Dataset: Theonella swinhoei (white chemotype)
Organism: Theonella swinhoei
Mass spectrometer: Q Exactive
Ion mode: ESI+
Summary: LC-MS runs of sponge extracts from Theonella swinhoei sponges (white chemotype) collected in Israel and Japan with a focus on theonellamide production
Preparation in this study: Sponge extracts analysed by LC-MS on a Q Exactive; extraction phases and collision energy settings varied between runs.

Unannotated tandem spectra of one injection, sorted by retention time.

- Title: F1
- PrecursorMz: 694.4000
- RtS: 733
peak m/z Abundance
1 153.091 44.1
2 173.060 27.0
3 175.075 99.6
4 177.112 69.6
5 179.107 42.7
6 195.102 21.7
7 197.117 58.0
8 209.153 28.7
9 219.102 46.6
10 219.138 83.9
11 225.112 91.7
12 237.148 30.8
13 239.128 77.1
14 241.143 90.9
15 277.180 34.8
16 281.174 92.1
17 309.169 45.0
18 367.212 74.4
19 415.233 30.6
20 459.260 26.8
21 503.284 21.5
22 679.389 100.0

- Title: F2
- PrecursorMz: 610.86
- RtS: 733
peak m/z Abundance
1 133.086 100.0
2 169.101 12.1
3 173.060 11.1
4 177.112 25.6
5 179.106 10.1
6 197.096 12.2
7 197.117 18.2
8 209.132 12.2
9 219.138 9.5
10 239.094 22.5
11 241.122 8.9
12 241.143 18.8
13 255.138 9.5
14 285.009 39.2
15 286.010 10.3
16 299.061 23.0
17 355.070 43.9
18 356.070 16.7
19 393.189 21.3
20 395.207 13.2
21 591.338 13.8
22 592.340 9.7

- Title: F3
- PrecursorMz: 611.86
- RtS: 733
peak m/z Abundance
1 133.086 100.0
2 165.073 13.1
3 167.070 12.3
4 169.101 16.6
5 173.060 12.7
6 177.113 27.9
7 197.096 16.1
8 197.117 11.3
9 209.132 11.0
10 227.200 12.3
11 239.095 25.0
12 241.122 11.7
13 241.144 11.5
14 255.138 10.8
15 285.010 44.3
16 286.010 14.0
17 299.061 29.2
18 355.070 44.0
19 356.070 21.3
20 357.068 12.8
21 393.189 24.0
22 395.207 15.4

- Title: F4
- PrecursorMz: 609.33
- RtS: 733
peak m/z Abundance
1 133.086 100.0
2 165.073 15.2
3 169.101 10.5
4 173.060 10.2
5 177.112 27.8
6 179.106 16.3
7 197.096 9.5
8 197.117 22.9
9 209.132 17.5
10 219.138 12.6
11 239.095 21.5
12 239.127 9.3
13 241.144 28.0
14 255.138 12.8
15 281.175 15.9
16 285.009 32.8
17 299.062 20.4
18 355.070 38.8
19 356.071 9.7
20 393.190 18.4
21 591.338 32.0
22 592.341 11.8

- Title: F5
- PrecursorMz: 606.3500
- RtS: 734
peak m/z Abundance
1 133.086 100.0
2 153.091 13.9
3 173.060 14.4
4 175.075 53.3
5 177.112 27.9
6 179.106 16.6
7 197.117 29.2
8 219.102 23.1
9 219.137 13.7
10 225.112 14.6
11 239.127 32.4
12 241.143 37.0
13 249.185 11.8
14 259.169 17.1
15 277.180 47.9
16 278.183 11.7
17 281.174 12.3
18 295.191 19.9
19 323.186 27.7
20 367.211 67.5
21 368.215 19.6
22 591.337 38.8

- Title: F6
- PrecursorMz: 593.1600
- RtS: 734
peak m/z Abundance
1 133.086 100.0
2 151.112 11.9
3 153.091 9.7
4 167.056 8.6
5 167.070 18.2
6 173.060 16.5
7 175.075 12.3
8 177.112 23.0
9 179.107 17.8
10 197.117 30.2
11 219.138 9.8
12 225.111 18.8
13 239.095 22.4
14 239.127 10.6
15 241.143 32.1
16 285.009 63.4
17 286.009 13.7
18 299.061 27.9
19 355.069 30.1
20 356.070 9.6
21 367.212 10.7
22 418.997 8.4

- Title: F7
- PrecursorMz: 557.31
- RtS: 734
peak m/z Abundance
1 133.086 100.0
2 143.060 9.1
3 153.091 11.5
4 165.073 22.9
5 166.081 12.1
6 167.070 14.4
7 169.101 11.6
8 171.117 11.6
9 171.138 12.8
10 173.060 15.6
11 177.112 24.4
12 185.096 14.3
13 197.096 9.0
14 211.149 11.1
15 215.106 13.6
16 243.102 21.7
17 255.138 22.4
18 301.143 14.2
19 393.189 14.2
20 395.206 8.4
21 437.233 8.4
22 525.285 8.7

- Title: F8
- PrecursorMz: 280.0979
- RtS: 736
peak m/z Abundance
1 57.071 15.9
2 72.938 2.9
3 90.948 7.0
4 113.060 4.4
5 116.964 2.2
6 118.943 43.5
7 131.987 2.0
8 136.953 43.3
9 148.990 2.7
10 149.023 100.0
11 150.027 9.5
12 160.989 48.1
13 161.992 3.2
14 177.005 3.7
15 179.000 94.8
16 180.003 6.8
17 197.011 2.9

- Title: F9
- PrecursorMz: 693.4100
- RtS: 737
peak m/z Abundance
1 149.096 11.1
2 153.091 26.2
3 163.075 12.0
4 173.060 18.9
5 175.075 62.6
6 177.112 23.3
7 179.107 10.4
8 195.102 14.2
9 197.117 12.7
10 217.086 12.6
11 219.102 27.5
12 225.112 54.5
13 239.128 64.4
14 241.142 22.1
15 249.185 10.2
16 259.169 20.3
17 277.180 50.6
18 278.183 11.0
19 295.191 18.4
20 323.186 25.8
21 367.211 100.0
22 368.214 22.3

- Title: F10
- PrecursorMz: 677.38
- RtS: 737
peak m/z Abundance
1 151.112 28.4
2 153.091 41.2
3 163.076 21.7
4 167.071 26.1
5 173.060 37.8
6 175.075 78.0
7 177.112 58.5
8 179.106 46.5
9 191.143 22.4
10 197.117 42.9
11 209.152 20.8
12 219.102 49.8
13 219.137 43.0
14 225.112 72.0
15 239.127 89.6
16 241.143 100.0
17 259.169 21.1
18 277.180 22.7
19 281.174 37.7
20 367.211 22.7
21 393.186 22.4
22 395.207 29.6

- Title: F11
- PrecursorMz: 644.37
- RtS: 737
peak m/z Abundance
1 133.086 41.8
2 167.070 7.3
3 169.101 9.0
4 173.060 12.8
5 177.112 10.9
6 199.075 16.6
7 209.133 44.8
8 210.136 7.9
9 211.148 15.0
10 237.128 15.9
11 255.138 100.0
12 256.141 16.9
13 265.121 8.4
14 271.098 8.3
15 271.131 6.8
16 283.134 6.9
17 283.166 5.8
18 301.144 13.7
19 327.159 31.0
20 328.163 6.2
21 345.169 9.7
22 393.190 7.3

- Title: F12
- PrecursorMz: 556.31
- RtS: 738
peak m/z Abundance
1 133.086 100.0
2 153.091 7.3
3 165.073 10.8
4 166.081 28.7
5 167.071 16.8
6 169.101 11.2
7 171.117 18.1
8 171.138 7.8
9 173.060 13.8
10 177.112 21.7
11 185.096 9.6
12 197.096 10.7
13 211.149 8.7
14 215.107 20.7
15 243.101 48.7
16 255.138 22.0
17 287.127 15.3
18 301.144 13.9
19 393.188 11.7
20 395.205 9.7
21 437.236 8.2
22 481.262 7.6

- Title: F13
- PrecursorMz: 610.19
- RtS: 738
peak m/z Abundance
1 133.086 100.0
2 151.111 9.8
3 165.073 17.2
4 166.081 16.4
5 173.060 12.9
6 177.112 27.3
7 179.106 14.0
8 197.117 29.2
9 209.134 11.4
10 239.094 25.5
11 241.143 34.0
12 243.101 20.0
13 255.138 9.5
14 285.009 45.2
15 286.010 11.2
16 299.061 31.3
17 355.069 50.4
18 356.070 15.7
19 367.210 10.0
20 393.185 11.0
21 395.205 14.8
22 591.339 12.2

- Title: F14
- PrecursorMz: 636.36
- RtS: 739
peak m/z Abundance
1 133.086 100.0
2 134.089 7.3
3 151.112 14.2
4 153.091 9.7
5 163.075 7.2
6 167.070 17.2
7 173.060 21.7
8 175.075 27.8
9 177.113 26.6
10 179.107 24.1
11 197.117 34.1
12 219.102 9.8
13 219.138 11.4
14 225.112 34.7
15 239.127 14.4
16 241.143 47.5
17 259.170 8.5
18 277.180 13.6
19 281.174 10.3
20 323.187 8.4
21 367.212 21.0
22 395.207 11.7

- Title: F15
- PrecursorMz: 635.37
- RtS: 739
peak m/z Abundance
1 133.086 100.0
2 139.075 7.1
3 151.112 12.9
4 153.091 13.1
5 167.070 15.3
6 173.060 18.8
7 175.075 34.7
8 177.112 26.3
9 179.106 16.5
10 197.117 24.8
11 219.102 17.5
12 219.138 11.9
13 225.112 34.7
14 239.127 27.8
15 241.143 36.8
16 243.101 8.8
17 259.170 10.1
18 277.180 15.5
19 281.174 10.1
20 323.185 7.5
21 367.211 21.4
22 395.206 13.5

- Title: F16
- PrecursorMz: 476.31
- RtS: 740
peak m/z Abundance
1 105.034 22.2
2 106.052 12.2
3 113.060 100.0
4 114.063 6.3
5 131.071 3.6
6 133.086 80.4
7 134.089 4.8
8 139.075 3.6
9 166.080 4.3
10 167.070 20.6
11 168.074 3.6
12 169.101 4.9
13 173.060 6.8
14 175.075 14.3
15 177.112 16.4
16 197.117 9.4
17 225.043 4.3
18 239.105 4.0
19 241.143 4.4
20 243.102 5.4
21 299.061 3.8
22 393.190 4.4

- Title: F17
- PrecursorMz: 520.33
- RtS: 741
peak m/z Abundance
1 113.060 100.0
2 114.064 7.4
3 133.086 78.3
4 149.045 12.6
5 165.073 6.9
6 166.081 6.8
7 167.056 21.0
8 167.070 20.6
9 173.060 6.7
10 175.075 24.6
11 177.112 17.6
12 179.107 6.3
13 197.117 14.1
14 219.102 7.1
15 239.127 7.6
16 241.144 8.8
17 243.102 10.4
18 299.062 67.1
19 300.062 22.0
20 301.059 12.2
21 344.976 18.7
22 393.191 6.8

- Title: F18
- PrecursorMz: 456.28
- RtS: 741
peak m/z Abundance
1 105.034 16.0
2 106.052 4.0
3 113.060 100.0
4 114.063 6.9
5 133.086 33.2
6 134.090 2.1
7 167.070 4.4
8 169.101 2.7
9 173.060 4.4
10 175.075 11.4
11 177.112 5.7
12 185.097 2.3
13 197.097 2.5
14 197.117 2.2
15 219.101 2.3
16 239.128 2.3
17 243.101 4.5
18 259.169 2.7
19 277.181 3.3
20 367.212 2.7
21 393.189 2.2
22 395.207 3.0

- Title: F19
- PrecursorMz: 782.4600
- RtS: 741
peak m/z Abundance
1 163.075 15.5
2 167.071 15.4
3 173.060 33.8
4 175.075 46.8
5 177.091 15.6
6 177.112 39.7
7 179.107 36.6
8 195.102 17.4
9 197.117 60.7
10 219.102 27.1
11 219.138 22.4
12 225.112 60.6
13 239.128 77.2
14 241.143 100.0
15 243.123 15.5
16 259.170 16.5
17 277.180 39.8
18 281.175 23.4
19 367.212 86.5
20 368.215 23.3
21 369.190 20.5
22 395.207 35.3

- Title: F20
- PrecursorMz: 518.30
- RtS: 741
peak m/z Abundance
1 113.060 100.0
2 114.063 6.0
3 133.086 63.7
4 149.045 10.6
5 167.055 16.5
6 167.070 26.3
7 173.060 9.0
8 175.076 28.3
9 177.112 15.3
10 179.106 4.7
11 185.081 5.0
12 189.091 5.3
13 197.117 11.9
14 217.086 11.6
15 219.102 9.0
16 239.127 9.4
17 241.142 7.0
18 299.061 58.8
19 300.062 13.2
20 344.976 17.2
21 359.027 7.8
22 503.287 5.6

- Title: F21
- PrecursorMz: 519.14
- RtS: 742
peak m/z Abundance
1 113.060 100.0
2 114.063 6.6
3 133.086 73.3
4 149.045 15.3
5 167.055 27.6
6 167.070 25.4
7 173.060 6.9
8 175.075 27.7
9 177.112 16.2
10 197.117 15.0
11 219.101 10.5
12 239.093 6.8
13 239.127 9.6
14 241.143 13.5
15 281.050 8.1
16 299.062 89.8
17 300.062 25.1
18 301.059 11.7
19 344.976 25.9
20 345.976 7.0
21 359.028 9.3
22 503.286 7.1

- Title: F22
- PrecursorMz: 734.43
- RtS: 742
peak m/z Abundance
1 105.034 26.0
2 113.060 100.0
3 133.086 69.5
4 155.085 6.9
5 169.101 10.3
6 173.060 16.2
7 177.112 12.2
8 199.075 26.8
9 209.132 67.4
10 210.136 16.2
11 211.149 20.2
12 237.127 23.6
13 239.128 7.3
14 241.142 7.2
15 255.138 90.2
16 256.141 24.1
17 265.122 15.1
18 271.096 7.9
19 301.143 10.1
20 327.159 22.1
21 328.162 7.6
22 345.169 7.6

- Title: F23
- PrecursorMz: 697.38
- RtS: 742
peak m/z Abundance
1 151.112 27.3
2 153.091 15.4
3 167.070 15.6
4 173.060 26.0
5 175.076 20.0
6 177.112 41.2
7 179.107 43.6
8 197.117 75.2
9 199.075 17.7
10 209.133 38.1
11 211.149 13.4
12 219.138 21.8
13 237.127 15.3
14 239.127 33.2
15 240.132 16.2
16 241.143 100.0
17 242.148 17.5
18 255.138 31.4
19 281.175 18.7
20 345.208 14.4
21 367.213 14.6
22 368.216 14.1

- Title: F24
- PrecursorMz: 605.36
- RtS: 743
peak m/z Abundance
1 133.086 100.0
2 153.091 11.9
3 167.070 21.2
4 173.059 19.8
5 175.075 63.2
6 177.113 25.9
7 179.107 11.4
8 189.091 10.4
9 195.102 19.6
10 217.086 23.4
11 219.101 25.3
12 239.127 56.9
13 241.141 15.2
14 249.184 10.6
15 259.169 23.3
16 277.180 41.9
17 295.191 14.1
18 305.176 13.1
19 323.186 24.0
20 367.212 78.1
21 368.213 16.6
22 395.206 12.9

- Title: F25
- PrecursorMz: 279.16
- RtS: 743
peak m/z Abundance
1 81.001 2.1
2 90.948 3.1
3 109.032 2.6
4 113.060 3.3
5 118.943 16.0
6 136.953 14.0
7 149.023 71.1
8 150.027 6.6
9 160.989 42.7
10 161.992 2.4
11 177.005 4.9
12 179.000 100.0
13 180.003 6.4
14 197.011 3.5

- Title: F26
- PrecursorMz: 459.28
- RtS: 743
peak m/z Abundance
1 105.034 18.1
2 106.052 11.3
3 113.060 100.0
4 114.063 8.8
5 133.086 43.7
6 134.090 2.7
7 151.112 3.1
8 153.090 2.8
9 167.070 15.5
10 169.101 3.0
11 173.060 5.0
12 175.075 9.4
13 177.112 8.2
14 179.107 3.7
15 197.118 4.8
16 219.102 2.6
17 225.042 3.4
18 225.112 2.6
19 239.096 2.9
20 277.182 3.3
21 367.211 2.3
22 395.207 3.4

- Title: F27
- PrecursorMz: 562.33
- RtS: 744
peak m/z Abundance
1 131.070 5.4
2 133.086 100.0
3 134.089 6.6
4 151.112 5.2
5 153.091 6.4
6 167.070 27.7
7 173.060 14.0
8 175.075 42.8
9 176.079 5.3
10 177.112 22.3
11 179.106 11.3
12 189.091 7.2
13 195.102 7.6
14 197.117 21.4
15 217.086 14.6
16 219.102 13.7
17 220.108 5.0
18 239.127 21.9
19 240.133 5.5
20 241.143 22.3
21 367.213 6.3
22 547.311 12.9

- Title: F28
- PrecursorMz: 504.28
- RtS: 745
peak m/z Abundance
1 105.034 10.5
2 106.052 15.6
3 113.060 100.0
4 114.063 6.4
5 131.071 2.6
6 133.086 62.0
7 134.090 4.5
8 139.075 2.2
9 153.091 3.4
10 167.070 16.5
11 173.060 4.6
12 175.075 5.8
13 177.112 10.5
14 179.107 2.9
15 185.081 3.0
16 197.117 4.0
17 225.112 2.5
18 241.141 2.7
19 259.170 2.4
20 277.181 2.7
21 367.213 2.4
22 395.207 3.7

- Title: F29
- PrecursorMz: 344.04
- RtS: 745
peak m/z Abundance
1 89.060 11.7
2 98.985 100.0
3 133.086 9.1
4 174.992 39.2
5 176.989 7.9
6 251.000 5.0
7 252.997 3.0

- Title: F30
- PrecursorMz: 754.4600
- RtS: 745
peak m/z Abundance
1 167.070 2.1
2 177.112 4.3
3 197.117 2.5
4 205.195 2.2
5 231.174 2.7
6 239.127 4.8
7 241.142 8.1
8 249.185 6.2
9 259.169 12.4
10 277.180 40.1
11 278.183 7.7
12 287.164 2.9
13 295.191 17.1
14 296.194 3.5
15 305.176 6.9
16 323.186 33.1
17 324.189 7.2
18 367.211 100.0
19 368.215 24.9
20 369.217 2.7

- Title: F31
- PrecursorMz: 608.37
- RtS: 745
peak m/z Abundance
1 133.086 100.0
2 151.112 9.4
3 153.091 7.8
4 166.081 7.1
5 167.070 11.2
6 173.060 11.6
7 175.076 33.0
8 177.112 20.3
9 179.107 18.2
10 195.102 10.8
11 197.117 41.1
12 219.102 12.3
13 239.092 12.1
14 239.127 30.1
15 241.144 39.4
16 242.146 6.5
17 243.101 9.0
18 285.010 17.7
19 299.062 13.0
20 355.070 27.7
21 368.216 6.7
22 591.338 10.2

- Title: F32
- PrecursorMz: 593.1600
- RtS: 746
peak m/z Abundance
1 133.086 100.0
2 151.112 8.8
3 153.091 10.1
4 167.055 8.7
5 167.070 27.2
6 173.060 17.9
7 177.112 25.7
8 179.107 15.7
9 197.117 14.7
10 225.111 23.9
11 239.095 18.1
12 239.127 11.5
13 241.143 21.5
14 268.978 6.9
15 285.010 59.7
16 286.010 14.6
17 287.006 7.6
18 299.061 24.3
19 300.062 7.1
20 355.070 29.7
21 356.070 10.3
22 418.995 8.9

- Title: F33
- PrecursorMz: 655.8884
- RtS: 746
peak m/z Abundance
1 105.034 18.5
2 113.060 100.0
3 114.063 8.1
4 133.086 52.3
5 134.089 3.8
6 151.112 3.3
7 166.081 4.2
8 167.070 5.5
9 169.101 3.9
10 171.117 3.6
11 173.060 6.6
12 177.112 9.6
13 179.106 4.4
14 197.096 3.5
15 197.117 4.8
16 227.200 5.4
17 239.127 3.7
18 241.141 4.6
19 243.101 4.6
20 259.169 3.5
21 277.179 3.7
22 395.207 4.7

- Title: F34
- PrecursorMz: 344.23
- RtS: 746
peak m/z Abundance
1 89.060 13.1
2 98.985 100.0
3 133.086 9.5
4 174.992 36.7
5 176.989 7.8
6 251.000 4.9
7 252.997 3.2

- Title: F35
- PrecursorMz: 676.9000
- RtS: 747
peak m/z Abundance
1 105.034 13.7
2 113.060 100.0
3 114.063 6.4
4 121.101 2.7
5 133.086 34.5
6 134.089 2.3
7 149.096 2.8
8 151.112 2.6
9 153.091 3.7
10 167.071 3.6
11 173.060 5.0
12 175.075 8.7
13 177.091 2.8
14 177.112 5.7
15 179.107 3.7
16 195.101 2.5
17 197.117 3.8
18 219.101 3.9
19 225.112 2.5
20 239.127 11.0
21 241.143 5.9
22 243.101 2.7

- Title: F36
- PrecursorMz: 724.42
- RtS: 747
peak m/z Abundance
1 103.039 2.2
2 105.034 12.8
3 107.086 2.2
4 113.060 100.0
5 114.063 6.9
6 133.086 32.9
7 134.089 2.3
8 135.081 2.7
9 151.112 3.4
10 153.091 3.8
11 163.075 2.7
12 167.071 4.2
13 173.060 8.3
14 175.075 4.5
15 177.112 5.6
16 179.107 5.3
17 197.117 5.5
18 219.138 2.4
19 225.112 9.0
20 239.128 4.2
21 241.143 7.9
22 367.212 2.9

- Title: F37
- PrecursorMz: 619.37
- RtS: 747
peak m/z Abundance
1 133.086 100.0
2 134.089 6.3
3 135.081 5.7
4 149.060 5.7
5 153.091 9.2
6 167.070 13.0
7 173.060 17.4
8 175.076 10.3
9 177.112 26.9
10 179.107 6.3
11 187.112 9.7
12 197.117 7.9
13 215.108 8.9
14 225.112 15.3
15 239.127 12.6
16 241.142 6.9
17 243.102 12.7
18 259.170 5.8
19 277.181 8.6
20 367.212 11.9
21 393.186 6.5
22 395.208 13.5

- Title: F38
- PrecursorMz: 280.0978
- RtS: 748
peak m/z Abundance
1 57.071 16.2
2 72.938 3.0
3 90.948 7.0
4 113.060 3.9
5 116.964 2.2
6 118.943 41.9
7 130.979 2.3
8 136.953 47.5
9 148.990 2.6
10 149.023 100.0
11 150.027 10.6
12 154.964 2.1
13 160.990 47.7
14 161.992 3.0
15 177.005 3.8
16 179.000 96.2
17 180.003 6.8
18 197.011 3.0

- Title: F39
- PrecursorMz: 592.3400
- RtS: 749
peak m/z Abundance
1 133.086 100.0
2 134.089 7.8
3 153.091 8.3
4 167.070 24.4
5 173.060 14.8
6 175.076 10.3
7 177.112 25.0
8 179.107 9.8
9 197.117 12.9
10 209.153 7.9
11 225.112 22.1
12 239.095 15.1
13 239.127 9.5
14 241.142 15.3
15 277.181 8.4
16 285.009 52.3
17 286.011 9.4
18 299.062 20.8
19 355.069 25.7
20 356.072 7.4
21 367.212 11.4
22 395.208 10.9

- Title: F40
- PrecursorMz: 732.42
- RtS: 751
peak m/z Abundance
1 167.070 9.7
2 169.101 14.0
3 173.060 21.5
4 177.112 15.8
5 199.076 13.7
6 209.133 39.6
7 211.148 31.5
8 237.128 21.4
9 239.128 7.7
10 255.138 100.0
11 256.141 20.1
12 265.122 10.1
13 271.133 11.5
14 273.149 8.9
15 283.133 9.6
16 283.171 11.7
17 299.128 16.8
18 301.143 34.6
19 327.159 37.7
20 328.163 9.7
21 343.154 13.0
22 345.169 28.3

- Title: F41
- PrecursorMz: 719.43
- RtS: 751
peak m/z Abundance
1 105.034 10.0
2 113.060 100.0
3 114.063 6.3
4 121.101 2.1
5 123.117 2.2
6 133.086 30.8
7 153.091 3.2
8 167.071 2.8
9 169.101 2.3
10 173.060 4.9
11 175.076 3.3
12 177.112 5.5
13 179.106 2.2
14 191.143 2.8
15 197.096 2.1
16 209.154 2.1
17 239.127 6.6
18 241.141 2.3
19 243.102 2.0
20 287.127 2.2
21 345.207 2.1

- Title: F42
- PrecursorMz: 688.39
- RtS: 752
peak m/z Abundance
1 105.034 32.3
2 113.060 100.0
3 114.063 7.0
4 133.086 64.9
5 151.112 4.8
6 153.091 5.3
7 167.070 8.0
8 169.101 10.7
9 173.060 17.7
10 177.112 10.9
11 209.133 10.0
12 211.148 23.7
13 227.144 5.3
14 237.128 11.3
15 255.138 45.2
16 256.141 10.1
17 273.149 5.8
18 283.171 5.2
19 301.143 18.7
20 302.147 4.5
21 327.159 14.5
22 345.169 13.9

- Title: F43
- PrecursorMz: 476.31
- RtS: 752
peak m/z Abundance
1 105.034 14.5
2 106.052 11.9
3 113.060 100.0
4 114.063 7.9
5 133.086 63.7
6 134.090 3.8
7 139.075 2.8
8 143.060 2.6
9 165.073 2.9
10 167.056 3.0
11 167.070 22.4
12 173.059 4.8
13 175.075 10.5
14 177.112 14.5
15 179.106 3.3
16 185.081 4.4
17 197.117 7.0
18 225.043 3.6
19 239.127 3.6
20 241.144 3.0
21 283.175 3.1
22 299.062 3.0

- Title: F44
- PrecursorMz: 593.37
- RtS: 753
peak m/z Abundance
1 133.086 100.0
2 134.089 7.1
3 151.112 7.4
4 153.091 7.7
5 167.055 8.2
6 167.070 21.0
7 173.060 14.2
8 177.112 25.7
9 179.106 11.5
10 197.117 10.9
11 209.154 10.0
12 225.111 18.7
13 239.095 20.5
14 239.127 7.5
15 241.143 14.0
16 285.009 59.5
17 286.010 13.5
18 299.061 23.9
19 300.062 8.0
20 355.070 29.3
21 356.070 11.7
22 418.994 8.9

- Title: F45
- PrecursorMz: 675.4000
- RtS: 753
peak m/z Abundance
1 105.034 12.3
2 113.060 100.0
3 114.063 6.6
4 121.101 2.3
5 133.086 34.4
6 149.096 2.0
7 153.091 3.1
8 167.070 3.4
9 169.101 2.3
10 173.060 4.8
11 175.076 3.9
12 177.112 6.1
13 179.106 2.0
14 191.143 2.3
15 195.102 2.0
16 197.096 3.4
17 239.127 7.0
18 241.140 2.0
19 243.101 2.3
20 287.127 2.9

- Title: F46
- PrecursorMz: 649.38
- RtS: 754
peak m/z Abundance
1 149.096 18.1
2 153.091 15.3
3 167.070 21.2
4 173.060 34.2
5 175.075 64.1
6 177.091 17.4
7 177.112 29.5
8 179.107 13.5
9 189.091 12.8
10 195.102 29.4
11 197.117 13.7
12 217.086 33.0
13 219.102 32.7
14 239.128 95.3
15 240.132 14.5
16 241.142 25.5
17 259.169 28.0
18 277.180 52.1
19 278.183 13.0
20 323.189 24.9
21 367.211 100.0
22 368.215 24.6

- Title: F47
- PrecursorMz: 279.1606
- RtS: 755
peak m/z Abundance
1 57.071 16.9
2 72.938 3.1
3 81.001 3.8
4 90.948 6.9
5 109.032 3.1
6 113.060 4.6
7 116.948 2.4
8 116.964 2.3
9 118.943 44.4
10 130.979 2.1
11 131.987 2.4
12 136.953 44.4
13 148.990 2.3
14 149.023 100.0
15 150.027 9.7
16 158.994 2.4
17 160.990 49.9
18 161.992 2.9
19 177.005 4.5
20 179.000 99.7
21 180.003 6.4
22 197.011 2.9

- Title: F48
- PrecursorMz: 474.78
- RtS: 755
peak m/z Abundance
1 105.034 9.7
2 105.045 3.7
3 106.052 11.4
4 113.060 100.0
5 114.063 7.6
6 133.086 48.3
7 134.089 2.2
8 139.075 2.7
9 167.070 21.8
10 168.074 2.4
11 173.060 3.9
12 175.075 9.6
13 177.112 10.2
14 183.065 2.9
15 185.081 4.5
16 189.091 2.3
17 197.117 5.0
18 217.086 3.4
19 219.102 2.3
20 239.128 2.6
21 241.143 2.5
22 273.133 2.2

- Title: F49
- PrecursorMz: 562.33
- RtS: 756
peak m/z Abundance
1 133.086 100.0
2 151.112 5.5
3 153.091 6.1
4 157.086 6.0
5 167.070 29.0
6 173.060 16.7
7 175.076 35.1
8 177.091 6.4
9 177.112 28.2
10 179.107 11.3
11 185.081 6.6
12 189.091 8.5
13 191.143 8.2
14 195.102 10.7
15 197.117 23.4
16 209.153 9.4
17 217.086 17.2
18 219.101 13.3
19 239.128 23.6
20 241.143 24.4
21 281.174 5.6
22 547.312 8.4

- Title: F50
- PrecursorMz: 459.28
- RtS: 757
peak m/z Abundance
1 105.034 9.8
2 105.044 2.3
3 106.052 7.8
4 113.060 100.0
5 114.063 7.8
6 133.086 34.3
7 167.056 2.2
8 167.070 12.5
9 173.060 3.8
10 175.075 4.2
11 177.112 7.4
12 179.106 2.5
13 183.065 2.5
14 185.081 3.9
15 197.117 4.0
16 225.042 2.9
17 277.179 3.1

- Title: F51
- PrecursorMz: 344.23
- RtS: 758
peak m/z Abundance
1 89.060 16.4
2 98.985 100.0
3 133.086 11.7
4 174.992 36.8
5 176.989 7.5
6 177.112 2.2
7 251.000 4.6
8 252.997 2.8

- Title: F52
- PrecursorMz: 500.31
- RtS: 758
peak m/z Abundance
1 105.034 10.4
2 106.052 2.9
3 113.060 100.0
4 114.063 6.9
5 133.086 31.2
6 134.090 2.3
7 141.091 2.6
8 167.070 5.8
9 173.060 4.0
10 175.075 5.3
11 177.112 6.0
12 209.153 2.2
13 217.086 3.6
14 239.128 2.5
15 243.101 2.2
16 259.170 2.2
17 277.181 2.8
18 367.214 2.4
19 393.188 2.5
20 395.206 4.5

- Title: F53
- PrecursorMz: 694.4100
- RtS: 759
peak m/z Abundance
1 149.096 15.9
2 151.112 19.6
3 153.091 16.5
4 167.070 15.7
5 173.060 28.8
6 175.076 42.7
7 177.091 16.3
8 177.112 28.1
9 179.107 34.6
10 195.102 25.6
11 197.117 62.4
12 217.086 18.6
13 219.102 22.3
14 225.111 13.7
15 239.128 100.0
16 240.132 17.2
17 241.143 91.0
18 259.170 12.8
19 277.180 37.0
20 323.191 15.4
21 367.212 76.1
22 368.215 20.6

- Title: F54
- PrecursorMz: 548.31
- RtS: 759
peak m/z Abundance
1 114.063 16.6
2 133.086 100.0
3 134.090 6.9
4 141.091 6.8
5 151.112 5.1
6 153.091 6.0
7 154.098 5.3
8 157.086 8.7
9 167.070 24.9
10 173.060 8.0
11 177.112 24.2
12 179.106 6.7
13 181.086 4.8
14 185.081 5.9
15 191.143 5.1
16 197.117 7.0
17 209.153 8.4
18 225.112 9.4
19 239.127 4.7
20 241.142 8.7
21 281.174 5.1
22 395.203 5.1

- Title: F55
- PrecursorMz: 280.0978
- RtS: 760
peak m/z Abundance
1 57.071 16.1
2 72.938 3.1
3 90.948 7.8
4 113.060 4.5
5 116.964 2.3
6 118.943 46.1
7 130.979 2.0
8 131.987 2.1
9 136.953 48.8
10 148.991 2.7
11 149.023 100.0
12 150.027 9.7
13 160.989 51.0
14 161.992 3.1
15 177.005 4.1
16 179.000 98.8
17 180.003 7.3
18 197.011 3.2

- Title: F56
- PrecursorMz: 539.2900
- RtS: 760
peak m/z Abundance
1 113.060 100.0
2 114.063 5.8
3 133.086 34.5
4 135.081 5.0
5 141.091 3.0
6 153.091 3.4
7 167.070 19.9
8 173.060 10.2
9 177.112 6.9
10 183.066 3.3
11 185.081 3.9
12 227.143 4.5
13 227.201 9.0
14 237.127 3.6
15 255.138 31.1
16 256.142 6.9
17 299.061 10.6
18 300.062 6.4
19 301.059 5.1
20 301.143 7.5
21 345.170 5.7
22 395.208 3.0

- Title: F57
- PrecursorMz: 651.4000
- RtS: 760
peak m/z Abundance
1 151.112 26.7
2 153.091 19.5
3 167.070 18.7
4 173.060 26.8
5 175.076 47.0
6 177.091 17.3
7 177.113 33.2
8 179.107 39.3
9 195.102 25.4
10 197.117 85.3
11 209.154 16.6
12 211.148 11.4
13 219.102 26.3
14 219.137 11.1
15 225.112 17.1
16 239.128 95.8
17 240.132 12.0
18 241.143 100.0
19 242.147 12.1
20 367.213 18.6
21 635.365 11.9
22 649.323 25.7

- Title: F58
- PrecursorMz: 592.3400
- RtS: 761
peak m/z Abundance
1 133.086 100.0
2 134.089 6.8
3 151.112 8.5
4 153.091 7.8
5 167.055 7.0
6 167.070 18.0
7 173.060 12.7
8 177.112 22.4
9 179.107 11.2
10 197.117 13.5
11 209.153 6.2
12 225.112 18.7
13 239.094 18.0
14 239.127 7.5
15 241.143 18.1
16 285.010 53.2
17 286.009 9.5
18 299.062 20.9
19 300.062 5.7
20 355.070 26.4
21 356.070 8.0
22 418.995 6.3

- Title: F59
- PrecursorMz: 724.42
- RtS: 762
peak m/z Abundance
1 105.034 11.1
2 107.086 2.3
3 113.060 100.0
4 114.063 7.3
5 131.070 2.0
6 133.086 33.0
7 134.089 2.5
8 135.081 2.7
9 149.060 2.2
10 151.112 2.6
11 153.091 3.3
12 163.075 2.5
13 167.070 3.9
14 173.060 7.7
15 175.076 2.5
16 177.112 5.8
17 179.107 4.2
18 181.122 2.0
19 197.117 3.5
20 225.112 9.7
21 239.128 2.9
22 241.143 6.2

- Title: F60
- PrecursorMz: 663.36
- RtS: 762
peak m/z Abundance
1 105.034 15.4
2 106.052 2.9
3 107.086 2.2
4 113.060 100.0
5 114.063 6.2
6 131.070 3.0
7 133.086 43.5
8 134.089 2.5
9 135.081 2.4
10 149.060 2.8
11 153.091 4.5
12 167.070 5.1
13 173.060 5.8
14 175.075 4.1
15 177.112 7.2
16 179.107 2.8
17 187.112 4.2
18 197.117 2.3
19 215.107 2.7
20 219.101 2.3
21 225.112 6.2
22 239.128 5.5
